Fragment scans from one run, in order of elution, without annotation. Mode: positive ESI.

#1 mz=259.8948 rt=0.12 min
<pre>
	m=111.0895 i=15
	m=116.9959 i=18
	m=117.9795 i=33
	m=145.0271 i=34
	m=191.0322 i=100
	m=193.0278 i=21
	m=208.8827 i=30
	m=213.0146 i=19
	m=226.8926 i=34
	m=236.8773 i=22
</pre>

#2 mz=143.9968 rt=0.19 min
<pre>
	m=83.9300 i=5
	m=84.9598 i=100
	m=97.0078 i=10
	m=102.9485 i=6
	m=102.9702 i=18
	m=120.0236 i=34
	m=120.9814 i=8
	m=121.9662 i=10
	m=122.0192 i=38
</pre>

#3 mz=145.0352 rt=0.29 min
<pre>
	m=84.9598 i=19
	m=97.0077 i=7
	m=121.9662 i=13
	m=122.0193 i=100
	m=126.9554 i=4
</pre>

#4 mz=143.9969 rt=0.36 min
<pre>
	m=84.9598 i=100
	m=97.0077 i=17
	m=102.9703 i=18
	m=120.0236 i=52
	m=120.9811 i=6
	m=121.9659 i=10
	m=122.0192 i=51
</pre>

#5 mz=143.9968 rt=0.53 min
<pre>
	m=84.9598 i=100
	m=97.0077 i=18
	m=102.0131 i=4
	m=102.9703 i=19
	m=120.0236 i=54
	m=120.9806 i=6
	m=121.9663 i=10
	m=122.0192 i=44
</pre>

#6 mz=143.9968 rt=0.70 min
<pre>
	m=84.9598 i=100
	m=97.0077 i=17
	m=102.0129 i=4
	m=102.9702 i=17
	m=120.0236 i=49
	m=120.9809 i=5
	m=121.9662 i=11
	m=122.0192 i=45
</pre>

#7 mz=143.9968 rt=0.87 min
<pre>
	m=84.9598 i=100
	m=97.0076 i=13
	m=102.9703 i=14
	m=120.0236 i=40
	m=120.9806 i=5
	m=121.9664 i=8
	m=122.0193 i=40
</pre>

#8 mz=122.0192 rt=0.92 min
<pre>
	m=60.9867 i=2
	m=62.9294 i=6
	m=78.9972 i=6
	m=84.9598 i=25
	m=92.8777 i=1
	m=97.0077 i=22
	m=102.9700 i=2
	m=116.9662 i=3
	m=122.0192 i=100
</pre>

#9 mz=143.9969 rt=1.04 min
<pre>
	m=78.9973 i=4
	m=84.9598 i=100
	m=97.0076 i=10
	m=102.0132 i=4
	m=102.9701 i=14
	m=120.0236 i=41
	m=120.9807 i=5
	m=121.9662 i=10
	m=122.0192 i=38
</pre>

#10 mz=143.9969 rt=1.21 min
<pre>
	m=78.9973 i=4
	m=84.9598 i=100
	m=97.0077 i=15
	m=102.9703 i=18
	m=120.0235 i=48
	m=120.9808 i=5
	m=121.9662 i=12
	m=122.0192 i=45
</pre>

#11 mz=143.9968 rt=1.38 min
<pre>
	m=78.9972 i=5
	m=84.9598 i=100
	m=97.0076 i=17
	m=102.0129 i=4
	m=102.9703 i=19
	m=120.0236 i=51
	m=121.9659 i=12
	m=122.0193 i=46
</pre>

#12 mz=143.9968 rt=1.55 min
<pre>
	m=78.9972 i=4
	m=84.9598 i=100
	m=97.0077 i=14
	m=102.0131 i=5
	m=102.9703 i=17
	m=120.0236 i=54
	m=120.9808 i=5
	m=121.9662 i=9
	m=122.0192 i=48
</pre>

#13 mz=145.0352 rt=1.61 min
<pre>
	m=84.9598 i=24
	m=97.0076 i=7
	m=121.9660 i=18
	m=122.0192 i=100
</pre>

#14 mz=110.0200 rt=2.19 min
<pre>
	m=72.9374 i=4
	m=77.9989 i=11
	m=87.0041 i=100
	m=96.0093 i=9
</pre>

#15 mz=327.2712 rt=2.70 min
<pre>
	m=71.0608 i=6
	m=77.0059 i=17
	m=81.0704 i=5
	m=95.0159 i=100
	m=276.8692 i=4
	m=327.2719 i=41
</pre>

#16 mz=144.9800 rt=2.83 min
<pre>
	m=62.9295 i=18
	m=103.9556 i=12
	m=121.9662 i=100
	m=144.9822 i=5
</pre>

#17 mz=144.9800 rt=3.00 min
<pre>
	m=62.9295 i=18
	m=103.9557 i=15
	m=121.9662 i=100
</pre>

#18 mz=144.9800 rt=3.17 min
<pre>
	m=62.9295 i=19
	m=103.9556 i=15
	m=121.9662 i=100
	m=144.9822 i=5
</pre>

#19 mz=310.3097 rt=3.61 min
<pre>
	m=57.0703 i=4
	m=110.9261 i=4
	m=142.9544 i=6
	m=158.9694 i=5
	m=160.9657 i=15
	m=244.9807 i=6
	m=245.9837 i=8
	m=246.9770 i=61
	m=264.9879 i=20
	m=310.3082 i=100
</pre>

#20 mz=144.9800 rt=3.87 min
<pre>
	m=62.9294 i=18
	m=103.9556 i=16
	m=121.9661 i=100
</pre>

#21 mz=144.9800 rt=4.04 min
<pre>
	m=62.9295 i=17
	m=103.9556 i=11
	m=121.9661 i=100
</pre>

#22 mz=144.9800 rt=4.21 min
<pre>
	m=62.9295 i=17
	m=103.9556 i=14
	m=121.9661 i=100
	m=144.9822 i=5
</pre>

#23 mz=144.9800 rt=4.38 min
<pre>
	m=62.9294 i=19
	m=103.9558 i=11
	m=121.9662 i=100
	m=144.9822 i=6
</pre>

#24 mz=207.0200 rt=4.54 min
<pre>
	m=115.9641 i=100
	m=116.9722 i=4
	m=133.9745 i=31
	m=165.9909 i=10
	m=184.0017 i=11
</pre>

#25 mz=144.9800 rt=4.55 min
<pre>
	m=62.9295 i=20
	m=103.9558 i=12
	m=121.9662 i=100
</pre>

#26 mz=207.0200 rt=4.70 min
<pre>
	m=115.9641 i=100
	m=133.9747 i=23
	m=165.9918 i=9
	m=184.0022 i=11
</pre>

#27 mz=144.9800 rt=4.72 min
<pre>
	m=62.9295 i=21
	m=103.9555 i=12
	m=121.9662 i=100
	m=144.9824 i=7
</pre>

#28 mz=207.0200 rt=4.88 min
<pre>
	m=115.9642 i=100
	m=133.9746 i=35
	m=165.9909 i=11
	m=184.0015 i=12
</pre>

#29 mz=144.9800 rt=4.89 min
<pre>
	m=62.9295 i=25
	m=103.9557 i=11
	m=121.9662 i=100
</pre>

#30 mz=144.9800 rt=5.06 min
<pre>
	m=62.9294 i=15
	m=103.9555 i=16
	m=120.9650 i=5
	m=121.9662 i=100
	m=144.9822 i=5
</pre>

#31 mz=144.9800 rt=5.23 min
<pre>
	m=62.9295 i=22
	m=103.9556 i=15
	m=121.9662 i=100
</pre>

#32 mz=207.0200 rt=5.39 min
<pre>
	m=115.9641 i=100
	m=116.9716 i=6
	m=133.9747 i=30
	m=165.9913 i=9
	m=184.0011 i=11
</pre>

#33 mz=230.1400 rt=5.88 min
<pre>
	m=107.0606 i=3
	m=148.0869 i=34
	m=149.0715 i=2
	m=149.0822 i=5
	m=172.0864 i=6
	m=188.1173 i=5
	m=189.1140 i=16
	m=190.0959 i=2
	m=213.1136 i=4
	m=230.1416 i=100
</pre>

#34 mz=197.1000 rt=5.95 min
<pre>
	m=72.9374 i=15
	m=74.9378 i=11
	m=113.9636 i=55
	m=114.9662 i=10
	m=115.9640 i=100
	m=131.9742 i=25
	m=132.9757 i=7
	m=133.9747 i=34
</pre>

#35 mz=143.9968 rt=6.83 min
<pre>
	m=78.9973 i=5
	m=84.9598 i=100
	m=97.0077 i=18
	m=102.0131 i=5
	m=102.9482 i=6
	m=102.9701 i=18
	m=120.0236 i=56
	m=120.9649 i=5
	m=121.9660 i=19
	m=122.0192 i=70
</pre>

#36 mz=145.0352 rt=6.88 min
<pre>
	m=84.9598 i=16
	m=97.0078 i=7
	m=121.9661 i=23
	m=122.0191 i=100
	m=126.9552 i=4
</pre>

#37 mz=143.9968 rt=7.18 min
<pre>
	m=84.9598 i=100
	m=97.0076 i=14
	m=102.9702 i=16
	m=120.0236 i=52
	m=120.9809 i=4
	m=121.9663 i=10
	m=122.0192 i=43
</pre>

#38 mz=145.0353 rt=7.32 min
<pre>
	m=84.9598 i=18
	m=97.0075 i=8
	m=121.9661 i=17
	m=122.0192 i=100
</pre>

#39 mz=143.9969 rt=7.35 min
<pre>
	m=78.9976 i=4
	m=84.9598 i=100
	m=97.0078 i=14
	m=102.0134 i=4
	m=102.9484 i=4
	m=102.9704 i=17
	m=120.0236 i=48
	m=120.9813 i=5
	m=121.9662 i=11
	m=122.0192 i=43
</pre>

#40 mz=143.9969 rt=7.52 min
<pre>
	m=78.9973 i=4
	m=84.9598 i=100
	m=97.0076 i=14
	m=102.0128 i=5
	m=102.9703 i=19
	m=120.0236 i=55
	m=120.9807 i=7
	m=121.9660 i=10
	m=122.0193 i=51
</pre>

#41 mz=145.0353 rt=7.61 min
<pre>
	m=84.9598 i=21
	m=97.0078 i=8
	m=121.9661 i=16
	m=122.0192 i=100
</pre>

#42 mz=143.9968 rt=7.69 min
<pre>
	m=84.9598 i=100
	m=97.0075 i=14
	m=102.0135 i=7
	m=102.9702 i=17
	m=120.0236 i=50
	m=120.9807 i=7
	m=121.9660 i=11
	m=122.0192 i=42
</pre>

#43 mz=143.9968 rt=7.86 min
<pre>
	m=84.9598 i=100
	m=97.0076 i=18
	m=102.0133 i=6
	m=102.9702 i=19
	m=120.0236 i=49
	m=120.9812 i=6
	m=121.9659 i=9
	m=122.0192 i=50
</pre>

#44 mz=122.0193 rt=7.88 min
<pre>
	m=60.9868 i=2
	m=62.9294 i=9
	m=78.9971 i=4
	m=80.9448 i=2
	m=84.9599 i=24
	m=97.0076 i=25
	m=99.0036 i=6
	m=102.9702 i=3
	m=116.9660 i=2
	m=122.0192 i=100
</pre>

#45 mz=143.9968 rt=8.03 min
<pre>
	m=84.9598 i=100
	m=97.0077 i=16
	m=102.9702 i=15
	m=120.0236 i=50
	m=120.9808 i=6
	m=121.9661 i=10
	m=122.0192 i=40
</pre>

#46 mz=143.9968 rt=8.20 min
<pre>
	m=84.9598 i=100
	m=97.0078 i=15
	m=102.9704 i=18
	m=120.0236 i=59
	m=121.9662 i=10
	m=122.0192 i=43
</pre>

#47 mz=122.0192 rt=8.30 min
<pre>
	m=62.9294 i=3
	m=78.9973 i=2
	m=84.9596 i=32
	m=97.0076 i=26
	m=99.0031 i=3
	m=102.9707 i=2
	m=104.0084 i=3
	m=122.0192 i=100
</pre>

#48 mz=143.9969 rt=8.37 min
<pre>
	m=84.9598 i=100
	m=97.0076 i=15
	m=102.0129 i=5
	m=102.9702 i=18
	m=120.0237 i=51
	m=120.9809 i=5
	m=121.9664 i=9
	m=122.0193 i=47
</pre>

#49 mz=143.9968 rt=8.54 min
<pre>
	m=84.9598 i=100
	m=97.0077 i=15
	m=102.0135 i=6
	m=102.9703 i=16
	m=120.0235 i=50
	m=120.9814 i=4
	m=121.9664 i=9
	m=122.0192 i=41
</pre>

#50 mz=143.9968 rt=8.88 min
<pre>
	m=84.9598 i=100
	m=97.0076 i=16
	m=102.0132 i=6
	m=102.9701 i=19
	m=120.0236 i=50
	m=120.9807 i=6
	m=121.9660 i=12
	m=122.0192 i=43
</pre>

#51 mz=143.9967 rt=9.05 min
<pre>
	m=78.9971 i=6
	m=84.9597 i=100
	m=97.0076 i=18
	m=102.0128 i=4
	m=102.9703 i=18
	m=120.0235 i=54
	m=120.9807 i=5
	m=121.9661 i=11
	m=122.0191 i=49
</pre>

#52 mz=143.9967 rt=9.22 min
<pre>
	m=78.9974 i=4
	m=84.9597 i=100
	m=97.0075 i=17
	m=102.0134 i=6
	m=102.9702 i=19
	m=120.0236 i=52
	m=120.9811 i=5
	m=121.9659 i=11
	m=122.0191 i=43
</pre>

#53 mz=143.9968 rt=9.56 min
<pre>
	m=84.9597 i=100
	m=97.0075 i=19
	m=102.0129 i=6
	m=102.9702 i=17
	m=120.0235 i=58
	m=120.9807 i=4
	m=121.9661 i=9
	m=122.0191 i=48
</pre>

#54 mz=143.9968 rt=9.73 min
<pre>
	m=84.9597 i=100
	m=97.0075 i=18
	m=102.0134 i=5
	m=102.9703 i=17
	m=120.0235 i=50
	m=120.9812 i=7
	m=121.9661 i=14
	m=122.0192 i=46
</pre>

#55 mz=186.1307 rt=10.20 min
<pre>
	m=61.0107 i=40
	m=75.0263 i=34
	m=79.0210 i=74
	m=88.0215 i=20
	m=93.0365 i=81
	m=95.0158 i=20
	m=120.9648 i=19
	m=121.9667 i=20
	m=122.9643 i=49
	m=163.1145 i=100
</pre>

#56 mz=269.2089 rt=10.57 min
<pre>
	m=54.0448 i=6
	m=71.0856 i=9
	m=81.0703 i=10
	m=85.1014 i=8
	m=95.0854 i=8
	m=121.1005 i=10
	m=208.2396 i=7
	m=246.9753 i=8
	m=260.0724 i=7
	m=269.2083 i=100
</pre>

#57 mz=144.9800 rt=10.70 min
<pre>
	m=62.9294 i=20
	m=103.9555 i=14
	m=121.9661 i=100
	m=144.9821 i=4
</pre>

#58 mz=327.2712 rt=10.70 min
<pre>
	m=71.0609 i=7
	m=77.0056 i=22
	m=81.0704 i=5
	m=95.0159 i=100
	m=123.1177 i=5
	m=219.0504 i=5
	m=327.2723 i=48
</pre>

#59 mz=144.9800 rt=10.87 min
<pre>
	m=62.9294 i=19
	m=103.9555 i=12
	m=121.9661 i=100
	m=144.9820 i=5
</pre>

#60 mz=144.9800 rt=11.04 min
<pre>
	m=62.9294 i=21
	m=103.9555 i=14
	m=121.9661 i=100
	m=144.9821 i=4
</pre>

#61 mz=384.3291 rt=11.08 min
<pre>
	m=92.0527 i=12
	m=94.1216 i=5
	m=299.8151 i=6
	m=384.3293 i=100
</pre>

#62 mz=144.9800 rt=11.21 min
<pre>
	m=62.9294 i=22
	m=103.9555 i=14
	m=121.9660 i=100
</pre>

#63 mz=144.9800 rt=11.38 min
<pre>
	m=62.9295 i=18
	m=103.9556 i=14
	m=121.9661 i=100
	m=144.9821 i=5
</pre>

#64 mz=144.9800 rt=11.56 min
<pre>
	m=62.9295 i=19
	m=103.9555 i=14
	m=121.9661 i=100
	m=144.9825 i=5
</pre>

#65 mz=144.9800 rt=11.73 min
<pre>
	m=62.9295 i=18
	m=103.9556 i=13
	m=121.9662 i=100
</pre>

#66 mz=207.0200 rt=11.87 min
<pre>
	m=115.9641 i=100
	m=133.9746 i=26
	m=165.9912 i=8
	m=184.0019 i=13
</pre>

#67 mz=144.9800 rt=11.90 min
<pre>
	m=62.9295 i=19
	m=103.9556 i=13
	m=121.9661 i=100
</pre>

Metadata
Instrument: Q Exactive
Study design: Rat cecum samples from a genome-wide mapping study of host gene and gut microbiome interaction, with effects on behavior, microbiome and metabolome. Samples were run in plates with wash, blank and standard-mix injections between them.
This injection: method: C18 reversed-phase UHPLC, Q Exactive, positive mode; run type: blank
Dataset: SEED - Rat Cecum
